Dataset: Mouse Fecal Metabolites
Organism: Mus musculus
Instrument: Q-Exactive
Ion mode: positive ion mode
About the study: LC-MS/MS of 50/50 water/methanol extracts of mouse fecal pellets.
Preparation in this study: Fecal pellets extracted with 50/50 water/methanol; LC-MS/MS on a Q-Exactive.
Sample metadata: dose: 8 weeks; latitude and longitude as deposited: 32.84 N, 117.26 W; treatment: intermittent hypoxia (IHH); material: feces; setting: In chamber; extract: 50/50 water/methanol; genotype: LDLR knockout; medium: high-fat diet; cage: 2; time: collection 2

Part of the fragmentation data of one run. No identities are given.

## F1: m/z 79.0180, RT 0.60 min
strong (>30%): 56.965
medium (5-30%): 67.510 76.515

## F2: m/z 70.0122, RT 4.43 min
strong (>30%): 56.965
medium (5-30%): 67.510

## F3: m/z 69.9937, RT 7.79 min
strong (>30%): 56.965 57.935
medium (5-30%): 55.935 59.931 67.510
weak (<5%): 54.034
